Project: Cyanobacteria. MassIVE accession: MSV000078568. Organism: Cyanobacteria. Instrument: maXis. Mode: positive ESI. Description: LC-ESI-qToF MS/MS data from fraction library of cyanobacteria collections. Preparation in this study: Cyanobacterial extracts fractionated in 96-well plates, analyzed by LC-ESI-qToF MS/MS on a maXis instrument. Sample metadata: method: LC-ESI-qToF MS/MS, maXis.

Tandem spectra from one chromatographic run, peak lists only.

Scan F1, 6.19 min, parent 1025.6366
strong (>30%): 375.1842 357.1716 359.1845 377.1978 691.2768 295.1223
medium (5-30%): 691.4411 393.1967 339.1618 195.0287 265.1089 277.1093 371.2095 253.0765 491.2662 239.0974 283.1111 376.1827 695.4299 263.0912 653.4196 694.4033 213.0455 692.2770 485.2474 395.1657 671.4073 358.1794 561.3485 335.1906 689.4243 583.3337 331.1469 354.2006 553.2724 381.2081

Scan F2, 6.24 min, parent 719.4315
strong (>30%): 383.2192 381.2010 385.2323 363.1895 365.2078
medium (5-30%): 382.2037 387.2546 384.2219 283.1279 277.1058 359.2230 253.0887 299.1609 177.0537 343.2286 270.1263 717.4125 367.2220 399.1875 103.9866 388.2536 295.1249 360.2315 231.1011 364.2002 254.1266 361.2337 273.1489 213.0825 359.1834 322.2549 446.0784 245.1541 357.2834 404.2470 362.9868

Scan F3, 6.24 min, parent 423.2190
strong (>30%): 387.2501
medium (5-30%): 388.2553 221.1175 177.0261 342.2147 423.2253 357.1700 285.2087 245.1541 207.0678 236.0991 315.1603 290.8055 420.3594 180.1140 247.1026 133.0333 133.1045 292.1258 338.2883 183.0562 193.1223 256.1381 277.1090 333.1638 385.2278 395.2181 247.1245 393.1790 311.1932 321.9834 271.0758 304.1447 342.1725 352.1890 361.1662

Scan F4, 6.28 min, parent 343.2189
strong (>30%): 341.2102
medium (5-30%): 303.2306 181.1008 325.2158 217.1633 327.2238 147.0826 187.1466 145.1137 231.1372 325.8662 175.1485 176.8830 185.1408 270.2210 49.0660 215.1384 177.1266 217.1135 233.0475 249.1653 256.0996 154.0786 181.1339 121.0742 201.1248 248.1046 333.9894 118.0665 234.0847 107.0883 154.0959 170.1194 159.1121 159.1296 180.1405

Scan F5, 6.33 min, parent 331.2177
strong (>30%): 283.2062 329.2462 186.2232 255.0436 170.0988 293.2546 55.9180 165.0950 225.1640 249.9140 155.1083 157.0952 158.1021 121.1007 132.0915 315.2195 64.9512 145.0684 199.0560 167.1061 251.1521 105.0672 143.0844 255.0931 266.1568 293.1388 107.0823 183.1101 213.1697 255.2130 207.1711 314.2026 152.1577 179.1084 219.1804 304.0373

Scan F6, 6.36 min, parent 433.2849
strong (>30%): 359.2243 431.2796 337.2365 393.4042 184.9570 263.0552 290.2595 229.0995 186.9709 109.8495 158.1121 177.1237 291.1147 332.2643 117.9499 118.0818 162.1266 171.0008 191.0672 235.1398 430.3631 211.0684 319.2359 430.2792 227.0615 285.1517 393.2403 403.7712 135.0774 137.1324 195.0745 367.3876 147.9400 185.1329 231.1224 245.1168

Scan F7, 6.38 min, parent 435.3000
strong (>30%): 433.2918
medium (5-30%): 337.2341 359.2169 207.0974 247.0897 233.1142 208.1085 233.0656 338.2394 377.1967 418.2266 255.0876 108.9417 283.2085 221.1705 251.0854 358.1737 360.8130 420.2446 355.1455 357.1889 320.2609 258.0877 421.3674 181.0856 230.0943 361.2321 169.9999 205.0162 303.2320 416.2880 131.0730 203.0687 229.0795 236.9742 363.3201

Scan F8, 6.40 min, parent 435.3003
strong (>30%): 433.2937
medium (5-30%): 207.0981 337.2365 361.2789 426.2935 263.2490 272.0403 215.9862 339.2447 262.1747 341.2058 262.3197 359.2200 203.0436 343.2228 393.1917 369.1791 211.0855 247.0871 253.0816 338.2355 382.7242 177.0050 177.0792 237.1524 261.2602 357.2085 363.3398 421.8709 432.2860 263.2263 303.1634 406.2547 192.8017 268.0598 319.2238

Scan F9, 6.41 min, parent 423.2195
strong (>30%): 387.2504
medium (5-30%): 388.2520 233.0721 359.1961 215.0604 378.2130 377.2022 389.2598 197.0500 354.1605 169.0233 360.2015 334.9619 209.1352 375.1822
weak (<5%): 209.0834 324.2411 158.1096 231.0558 187.1315 202.0183 343.2634 223.0694 164.9851 328.9134 369.2480 360.2355 402.2449 357.1715 405.2404 187.0961 193.0090 203.1798 295.1254 137.1324 356.2086

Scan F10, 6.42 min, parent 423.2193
strong (>30%): 387.2509
medium (5-30%): 388.2586 389.2656 390.2689 173.0134 343.2204 377.2004 215.0610 237.0818 359.1903 221.1156
weak (<5%): 420.2965 211.1317 202.1144 387.3168 356.2084 358.1839 167.0083 216.0673 260.0936 375.1849 380.4496 420.2681 389.3131 104.9081 121.1116 221.0850 238.9642 313.1815 344.2240 307.1581 398.2033 193.0753 291.1621 303.2403 344.0639

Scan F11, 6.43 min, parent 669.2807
strong (>30%): 331.2258
medium (5-30%): 332.2285 207.1002 652.2986 591.2604 359.2177 337.2326 361.2352 357.1801 577.2361 592.2560 563.2676 257.1010 651.2812 234.1473 338.2476 191.0644 364.2861 576.2318 229.0808 581.2706 457.3091 638.7800 493.2213 653.2956 331.7933 655.3403 419.9883 507.0685 536.2811 593.2581 261.1475 217.0844 331.1659 517.2328 620.2515

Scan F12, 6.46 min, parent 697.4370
strong (>30%): 361.2350 359.2204 193.0820
medium (5-30%): 362.2407 360.2215 343.2253 233.1142 151.0371 364.2814 191.0675 697.4438 363.2332 194.0899 192.0757 232.1420 215.0538 231.0985 377.2003 363.2010 175.1122 357.1724 341.2137 273.1493 365.2858 560.1360 191.1028 232.1127 695.4291 248.1360 274.1549 412.8398 681.4789 220.0680 424.2612 201.0743 360.1520

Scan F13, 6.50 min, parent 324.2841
strong (>30%): 182.1532 304.2356 200.1663 184.1697 198.1493
medium (5-30%): 306.2765 175.1449 109.1014 149.0939 222.1538 198.1808 294.2827 322.2473 134.1047 191.1422 192.1464 196.1691 162.1031 256.1944 254.2453 183.0932 211.1106 107.0866 308.8510 221.1108 194.1491 279.2301 154.1264 215.0619 216.8431 223.1695 145.1085 219.2089 289.2531 308.2881 154.1967

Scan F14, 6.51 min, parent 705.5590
strong (>30%): 364.2806 365.2790
medium (5-30%): 366.2862 361.2319 387.2501 346.2727 363.1906 364.1937 386.2349 222.1389 193.1458 443.6712 208.1330 185.0970 331.2189 347.1336 377.2095 199.1366 63.9649 210.1458 405.2305 626.5224 141.0400 381.2015 231.1849 319.9135 366.1968 674.9871 249.1678 297.1415 297.1861 662.3417 238.9048 468.0916 193.0828 233.0681

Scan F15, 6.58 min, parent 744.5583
strong (>30%): 364.2821 234.1462 403.2823
medium (5-30%): 365.2836 404.2864 235.1492 346.2725 109.0476 347.2738 405.2870 404.2483
weak (<5%): 248.1644 141.0828 705.2607 729.3005 236.1554 326.2829 258.3211 347.9804 363.9653 268.9888 366.2861 407.3136 410.8521 277.2214 425.6682 141.8380 423.2366 170.0489 634.3298 331.1581 161.9540 590.2195 522.0521 190.1178 208.1774

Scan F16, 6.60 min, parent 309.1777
strong (>30%): 309.1820
medium (5-30%): 241.1966 167.0390 306.6724 307.1809 165.0871 291.2773 305.0510
weak (<5%): 128.1108 275.1674 184.1779 52.0476 147.1082 123.1151 201.1306 301.1666 232.1884 263.0451 163.1518 212.2044 239.0347 289.1581 307.2868 145.1019 195.1521 253.1333 271.1149 297.1286 204.9166 287.0669 196.1069 281.1691 296.8336 302.9861 232.2581

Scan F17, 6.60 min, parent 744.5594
strong (>30%): 364.2823 234.1468 403.2827
medium (5-30%): 365.2878 235.1490 404.2837 346.2692 405.2863 366.2923
weak (<5%): 347.2732 109.0486 406.2808 164.1051 331.1727 154.9147 208.1297 169.0670 298.7192 184.9567 579.1268 325.2162 428.1275 162.0351 178.1221 245.1102 150.0924 741.4827 223.0304 460.4850 169.9688 233.0869 365.1301 431.2714 551.3008 123.0555 347.3126

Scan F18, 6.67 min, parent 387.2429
strong (>30%): 385.2908 385.2357 309.1863
medium (5-30%): 234.0879 258.1598 299.1639 371.2519 217.1201 237.1123 167.8916 359.1254 369.2017 364.1594 325.1123 350.1748 356.3246 135.0800 140.0000 193.0850 367.2215 171.0969 263.1260 365.2807 367.1799 190.1548 238.8686 255.2150 350.7113 258.9776 280.1389 363.2251 215.1385 218.0942 300.1637 350.2679 179.0657

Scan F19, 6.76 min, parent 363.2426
strong (>30%): 235.1306 275.1620 234.1497
medium (5-30%): 220.1307 193.0820 236.1357 346.2460 135.0768 233.1108 217.1579 286.3076 247.1686 361.2389 233.1429 317.2556 346.2719 345.2416 223.1320 360.3037 273.1499 324.7361 221.1102 237.1342 175.1102 76.9478 192.1094 191.7888 142.1419 317.9678 107.0473 93.0695 276.1478 112.9883 141.0371 204.1371 122.0334

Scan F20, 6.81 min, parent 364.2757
strong (>30%): 234.1469
medium (5-30%): 235.1323 307.1431 275.1610 329.2453 346.2802 345.2332 286.3092 317.2455 223.1378 157.0827 222.1530 265.0022 330.2540 180.9592 279.1054 295.1529 320.2122 305.1628 305.2542 121.0306 131.0915 147.0433 195.1003 236.1281 308.3036 326.2513 322.1945 201.1677 226.9657 256.1256 267.1880 347.2565 348.2672 351.0287 155.1405

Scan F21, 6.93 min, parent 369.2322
strong (>30%): 367.2819
medium (5-30%): 171.1130 367.2181 183.1212 328.6612 135.0822 175.1539 242.0544 125.0621 161.0996 199.0366 278.2174 331.2657 326.2553 221.1446 341.3600 145.1046 186.1068 202.1742 314.2101 315.6866 326.3056 353.2500 137.1326 258.2773 325.2254 367.6515 135.1169 229.1963 319.2577 309.1013 312.2903 364.0653 209.1902 247.2338 257.1334

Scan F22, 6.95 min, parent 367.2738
strong (>30%): 329.2509 286.3148 365.2744 153.0701 259.1286 117.0783 327.2282 347.1093 241.9365 365.2115 206.0954 215.0658 201.1508 258.2765 136.0137 141.1281 165.0977 217.0494 300.1181 326.2500 335.4175 99.0418 181.1226 323.8973 325.1738 335.1952 121.1007 268.1512 287.2395 299.1603 239.0567 293.2241 336.2674 323.9690

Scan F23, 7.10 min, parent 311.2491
strong (>30%): 309.1326 215.0191 297.6983 309.1759 167.0753 309.2061 263.0973 300.2133 235.1766 58.0743 251.0986 211.0850 171.0816 87.8901 289.1925 137.0928 187.0472 174.8983 175.1168 199.1656 286.9697 288.1307 293.1662 181.1494 181.1976 309.2654 154.0047 193.1612 107.0823 118.9160 260.9387 288.6918 288.9305 241.1940 261.2571 299.2016

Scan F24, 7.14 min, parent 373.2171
strong (>30%): 333.2155 373.2224 371.2389 283.2324 217.1284 269.7046 130.0248 140.0660 330.2049 328.9999 334.2227 288.2420 327.2141 105.0631 187.1587 335.2440 299.1935 331.0102 231.2313 311.9978 337.2423 370.3654 147.1156 244.9766 269.1775 163.1063 208.1261 224.2033 324.1048 293.1625 295.1629 311.2476 331.2094 319.1860 195.0689 277.1424

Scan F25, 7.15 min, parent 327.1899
strong (>30%): 325.2514 97.0278 121.0678 205.2019 220.9815 164.0661 241.1105 251.0354 214.0075 257.1394 298.9674 303.2881 325.2173 215.1679 266.3127 309.0693 105.0693 294.2815 223.1586 297.1745 307.1862 317.0881 181.1547 283.2052 220.0387 263.1779 288.9927 142.0826 285.2963 266.1991 286.3124 158.0070 201.9391 204.8372 308.2965 325.1557

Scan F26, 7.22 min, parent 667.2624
strong (>30%): 649.2670 589.2453 665.3426 650.2700
medium (5-30%): 617.2383 590.2456 503.2094 618.2361 651.2780 561.2127 516.2102 345.2350 529.1805 545.2160 591.2508 533.2255 377.3154 435.2200 535.3244 556.2693 589.3286 663.4548 501.1838 609.3129 364.3800 534.2243 608.2643 355.2024 619.2529 517.2519 623.0227 547.7091 553.1023 305.1453 487.2047 480.2573

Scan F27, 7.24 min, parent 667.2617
strong (>30%): 589.2411 649.2620 665.3419 650.2688 503.2021
medium (5-30%): 617.2375 651.2698 590.2432 543.1998 515.2103 506.2260 591.2512 618.2337 652.2646 283.2691 665.2440 664.4655 328.2745 335.2509 489.1841 561.2125 506.1902 579.2710 652.8356 517.1845 595.2695 347.2380 402.1488 573.3223 407.2137 603.7832 647.0562 299.1943 350.6666 387.2970 458.1904

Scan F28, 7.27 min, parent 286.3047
strong (>30%): 284.3300 284.2917 204.1645
medium (5-30%): 243.1445 202.1059 244.1673 223.1644 240.1224 269.1557 113.0559 149.1383 231.1766 267.0765 199.1739 284.1584 252.1908 258.0210 233.8262 240.1841 270.1951 278.2070 187.1587 261.0768 120.1606 242.0385 222.1814 224.0722 241.1938 244.0864 247.0682 248.2146 268.3108 160.1407 227.0945

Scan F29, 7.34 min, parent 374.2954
strong (>30%): 99.0141 135.1284 341.0435 244.1395 372.2862 162.1394 328.2208 337.2937 275.1581 372.1662 283.2527 333.2221 336.3082 229.1750 288.9206 117.0675 175.1458 315.1596 199.0645 268.1577 266.1505 293.1764 147.0216 287.8875 349.2299 371.2479 211.1463 346.0311 349.6950 278.2404 193.0865 229.1960 350.9728 367.2277 234.1552 309.1674

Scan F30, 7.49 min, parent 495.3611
strong (>30%): 267.1636 371.2995 303.1851 285.1723 362.2906 266.1996
medium (5-30%): 380.3011 229.2191 257.1939 380.8040 275.2063 266.7071 305.1872 268.1679 304.1897 230.2171 363.2876 356.1110 462.9664 133.1023 333.1540 284.2141 362.4148 381.8058 248.1897 365.2317 273.2300 371.4428 371.8047 492.6913 243.1267 271.9091 285.0275 371.7382 295.1597 103.0774

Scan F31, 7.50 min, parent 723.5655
strong (>30%): 374.3017 495.3740 267.1658 285.1751
medium (5-30%): 375.3054 513.3817 496.3760 721.2854 514.3822 513.4225 392.3130 303.1858 720.4124 721.3718 497.3721 721.3243 207.9453 323.1777 106.0345 405.2485 211.2157 372.3294 447.2861 477.7328 494.9761 247.3000 288.3232 352.2678 359.8428 536.3982 225.0805 409.1765 431.2391 211.0537 268.1713 399.3005

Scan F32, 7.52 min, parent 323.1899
strong (>30%): 285.1700 267.1619 169.9119 189.0531 222.9534 208.1273 226.0100 241.0609 319.1636 166.0682 142.0161 233.2209 320.3213 267.1350 320.2857 106.8969 159.1147 179.7856 208.8589 286.9222 133.0953 165.1640 239.1857 305.1765 197.0867 304.2419 183.0077 225.1281 321.2407 304.1914 303.1898

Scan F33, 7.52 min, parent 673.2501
strong (>30%): 374.3034 375.3024
medium (5-30%): 323.1900 459.2151 630.2643 652.2831 568.2014 631.2706 458.1954 619.2755 559.2759 592.2738 615.2559 631.2355 487.1665 578.2704 409.2809 593.3015 445.2465 457.2381 515.6017 614.2405 168.0568 177.1665 639.2742 604.2531 364.1368 420.9351 520.2309 629.2979 283.1520 325.2273 632.2522 635.2982 670.2850 267.0960

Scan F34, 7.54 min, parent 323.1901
strong (>30%): 321.2378 303.1887 267.1569 304.1899 252.0739 275.1975 199.1205 209.1495 105.0917 279.2304 303.2290 321.1198 167.1061 252.8297 257.1915 278.7052 139.0760 179.0311 192.0672 233.2270 244.1393 247.2215 321.1859 292.2193 321.3124 139.9977 151.1528 208.1404 227.0914 251.1898 239.8480

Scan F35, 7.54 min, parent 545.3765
strong (>30%): 317.1776 335.1918
medium (5-30%): 336.1936 318.1835 543.2975 319.2109 363.1348 458.9578 461.2333 543.0933 397.7546 525.3187 500.3190 417.2314 476.2458 212.2031 266.9886 413.0827 418.7573 478.1541 519.3934 318.7452 390.1618 174.0280 496.2937 217.0551 219.0919 307.2105 337.2130 117.0782 339.1456 378.1277 315.1840 89.8922 285.1744 324.1586

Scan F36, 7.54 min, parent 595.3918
strong (>30%): 317.1769 335.1891 318.1838
medium (5-30%): 336.1915 164.1476 569.3722 253.0481 551.3602 211.2011 372.8017 282.1481 185.0462 457.7561 577.3807 231.1011 546.3664 200.0062 175.1193 319.2109 101.9428 200.0709 345.2204 353.2320 354.2005 219.1862 245.1199 344.2110 351.3641 368.1968 317.2687 320.1810 512.3214 294.1823 510.3445 158.9917 178.9779

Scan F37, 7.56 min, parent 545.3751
strong (>30%): 317.1793 335.1877
medium (5-30%): 336.1920 318.1850 212.2071 282.2066 353.2004 199.0895 174.0305 211.2056 231.2160 404.7794 500.7240 211.0737 484.1837 137.0554 360.1974 337.1943 168.1032 521.4072 301.2186 439.2484 347.2049 258.2767 147.0841 498.9886 183.9729 205.1333 241.1144 254.1351 375.1864 407.0450 542.3420 274.8904 445.9143 179.0391

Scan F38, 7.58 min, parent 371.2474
strong (>30%): 273.1851 369.2131 323.1575 369.3589 235.0298 274.1633 352.1926 369.2473 121.9695 255.1769 332.1879 266.2020 336.3326 340.3266 269.1980 131.9656 135.9995 152.0545 325.2191 118.9440 219.0535 326.2329 227.1753 282.1312 317.9247 187.0061 187.1422 223.2029 133.0975 177.0551 303.1873 142.9806
medium (5-30%): 351.7819 368.4142 144.0058 231.1191

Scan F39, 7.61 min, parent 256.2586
strong (>30%): 238.1922 235.1151 123.1217 215.1500 52.9475 220.2214 101.0643 203.0717 214.1324 69.8841 186.9298 240.9988 178.9816 244.3007 114.0911 133.0515 191.0367 52.0088 113.9655 207.0017 174.9058 103.0711 187.9871 237.0969 238.9146 246.1022 147.1154 156.8904 163.1162 246.0647 139.1158 199.2523

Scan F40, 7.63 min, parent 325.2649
strong (>30%): 323.1947
medium (5-30%): 301.1537 285.1700 323.3566 267.1660 323.2328 208.1274 249.1438 285.2224 254.9166 294.6812 310.1761 254.1672 115.0092 155.0389 285.7269 164.0687 199.1178 201.1197 322.7664 286.1865 294.2338 124.1178 285.3266 246.0839 282.0080 232.8930 272.8650 284.2954 291.0367 121.1007 286.3092 307.2317 303.1812 283.1388 159.0847
